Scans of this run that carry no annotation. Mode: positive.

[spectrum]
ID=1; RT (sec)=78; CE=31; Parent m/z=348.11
peak_mz Height
119.05 6
136.06 100
137.14 5
268.20 4
330.13 23
331.15 2

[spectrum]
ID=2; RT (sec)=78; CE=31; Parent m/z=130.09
peak_mz Height
84.05 100

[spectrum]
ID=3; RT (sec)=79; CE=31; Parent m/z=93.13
peak_mz Height
57.15 12
75.11 100

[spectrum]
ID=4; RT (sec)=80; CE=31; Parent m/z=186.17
peak_mz Height
140.16 23
168.26 8
169.09 100

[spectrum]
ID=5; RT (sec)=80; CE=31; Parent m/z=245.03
peak_mz Height
113.14 100

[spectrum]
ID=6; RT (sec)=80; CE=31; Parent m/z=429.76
peak_mz Height
140.30 2
169.02 10
186.17 69
294.03 2
316.02 2
325.27 2
341.12 100
342.14 14
353.14 22
354.07 4
370.05 6
370.98 12
386.34 3
388.42 3
394.33 2
411.27 2
412.20 14
413.23 11
414.17 4
417.83 2
421.29 2

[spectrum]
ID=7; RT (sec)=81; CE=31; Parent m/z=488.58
peak_mz Height
164.10 100
165.08 10
186.19 4
245.14 14
326.14 39
327.20 2
356.97 3
357.84 4
422.18 3
427.13 2
444.22 3
449.59 2
464.77 3
468.97 46
470.03 33
470.88 10
479.77 3

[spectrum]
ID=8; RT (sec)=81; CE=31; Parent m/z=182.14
peak_mz Height
134.14 2
136.12 24
163.02 4
165.02 100

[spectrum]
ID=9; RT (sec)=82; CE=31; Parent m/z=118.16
peak_mz Height
58.12 3
72.12 35
76.15 4
100.06 100

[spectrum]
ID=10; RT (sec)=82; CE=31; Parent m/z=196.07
peak_mz Height
163.96 5
178.01 100
179.13 6
196.04 30

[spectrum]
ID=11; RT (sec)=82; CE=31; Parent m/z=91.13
peak_mz Height
62.94 14
72.57 37
73.17 100
74.00 4

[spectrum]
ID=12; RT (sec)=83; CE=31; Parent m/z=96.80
peak_mz Height
55.17 21
57.07 3
68.26 5
69.14 43
79.13 100
97.15 18

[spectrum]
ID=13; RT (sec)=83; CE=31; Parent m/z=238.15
peak_mz Height
178.11 5
192.13 9
194.11 23
195.12 2
202.07 3
220.12 100
221.14 9

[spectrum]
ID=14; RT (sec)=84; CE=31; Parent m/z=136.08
peak_mz Height
89.14 3
107.20 3
118.98 100

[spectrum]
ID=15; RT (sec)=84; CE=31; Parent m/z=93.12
peak_mz Height
57.05 11
75.06 100

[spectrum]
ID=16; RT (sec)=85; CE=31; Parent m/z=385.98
peak_mz Height
134.06 7
137.14 2
232.14 2
250.05 100

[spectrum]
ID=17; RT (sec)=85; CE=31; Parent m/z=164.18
peak_mz Height
89.13 13
100.51 2
101.23 3
104.98 3
106.53 6
107.15 46
108.18 5
117.28 4
117.97 25
119.02 5
121.12 4
131.97 100
133.29 8
134.07 60
135.04 6
136.07 6
137.12 18
145.05 10
146.10 10
147.01 9
149.17 6
149.99 6
164.06 8

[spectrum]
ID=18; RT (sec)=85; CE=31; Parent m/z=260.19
peak_mz Height
84.09 21
129.10 100
130.15 6
147.10 14
197.22 4
213.13 5
223.04 4
225.19 2
241.07 76
242.10 28
243.16 64

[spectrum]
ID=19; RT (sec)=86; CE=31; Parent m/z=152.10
peak_mz Height
89.12 3
107.10 19
108.16 3
109.14 5
123.12 14
124.14 3
133.13 6
135.06 100

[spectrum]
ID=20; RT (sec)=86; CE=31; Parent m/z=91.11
peak_mz Height
59.06 5
61.57 3
63.36 8
72.22 22
73.17 100
91.29 5

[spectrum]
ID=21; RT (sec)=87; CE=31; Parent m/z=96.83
peak_mz Height
55.06 67
67.24 15
68.60 37
69.21 64
79.21 100
97.16 8

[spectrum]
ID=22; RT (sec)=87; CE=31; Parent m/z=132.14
peak_mz Height
86.26 100

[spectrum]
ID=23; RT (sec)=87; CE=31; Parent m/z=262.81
peak_mz Height
86.25 4
132.09 100
147.16 2
161.04 2
173.03 12
184.96 3
187.02 14
202.29 2
205.18 3
212.87 2
216.96 9
217.94 3
227.19 2
230.94 41
236.03 2
244.10 7
245.14 12
248.99 6

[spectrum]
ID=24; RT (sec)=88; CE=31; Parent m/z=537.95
peak_mz Height
227.15 2
244.98 100
406.65 45
529.13 14

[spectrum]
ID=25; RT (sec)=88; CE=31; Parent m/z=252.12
peak_mz Height
136.07 43
137.17 3
162.10 33
163.18 2
188.09 8
192.15 14
206.04 62
207.04 6
229.24 5
234.07 100
235.14 10

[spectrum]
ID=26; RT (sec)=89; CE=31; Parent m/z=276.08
peak_mz Height
145.19 13
258.13 100

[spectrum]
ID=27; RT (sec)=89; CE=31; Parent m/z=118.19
peak_mz Height
72.11 100
100.03 3

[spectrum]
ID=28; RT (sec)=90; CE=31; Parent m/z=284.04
peak_mz Height
152.17 100

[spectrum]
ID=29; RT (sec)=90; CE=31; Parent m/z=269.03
peak_mz Height
137.12 100

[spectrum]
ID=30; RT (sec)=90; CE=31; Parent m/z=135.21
peak_mz Height
89.15 100

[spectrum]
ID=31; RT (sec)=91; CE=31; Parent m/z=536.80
peak_mz Height
268.90 100
400.96 4
404.67 2

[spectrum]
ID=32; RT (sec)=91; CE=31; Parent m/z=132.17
peak_mz Height
86.22 100

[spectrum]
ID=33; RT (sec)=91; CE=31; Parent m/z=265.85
peak_mz Height
86.16 7
122.09 4
132.04 100
134.15 2
135.11 44
150.15 7
173.18 6
175.44 4
176.08 10
188.10 3
190.12 11
191.12 99
192.10 14
201.19 3
207.18 4
218.96 36
220.07 10
223.05 3
229.04 3
229.92 3
232.90 2
234.01 22
237.00 5
247.06 26
248.02 13
249.06 3
250.98 20

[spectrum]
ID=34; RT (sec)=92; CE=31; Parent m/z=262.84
peak_mz Height
86.20 4
132.14 100
149.03 2
157.99 3
173.06 19
174.13 4
185.10 3
187.01 13
204.01 3
213.02 2
215.99 13
217.03 10
218.06 4
219.19 6
230.91 40
231.99 3
243.98 13
245.11 10
249.00 4

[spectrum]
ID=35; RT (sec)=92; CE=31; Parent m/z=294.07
peak_mz Height
276.17 100

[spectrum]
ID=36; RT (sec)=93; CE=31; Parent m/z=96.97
peak_mz Height
55.46 25
69.13 100
79.14 54

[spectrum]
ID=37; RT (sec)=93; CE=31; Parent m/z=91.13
peak_mz Height
59.10 70
62.73 71
72.27 70
72.87 52
91.17 100

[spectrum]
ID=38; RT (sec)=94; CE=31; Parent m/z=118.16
peak_mz Height
72.17 100

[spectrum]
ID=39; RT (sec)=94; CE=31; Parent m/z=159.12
peak_mz Height
99.14 100
100.09 63
117.15 11
141.01 20

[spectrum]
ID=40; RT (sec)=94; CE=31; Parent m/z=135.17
peak_mz Height
89.15 100

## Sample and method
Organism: Rattus norvegicus
Instrument: Thermo Q Exactive Orbitrap
Method: positive mode, reversed phase C18-PFP
Material: brain tissue
Sample: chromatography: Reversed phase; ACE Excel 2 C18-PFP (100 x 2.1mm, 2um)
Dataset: Cocaine administration and withdrawal
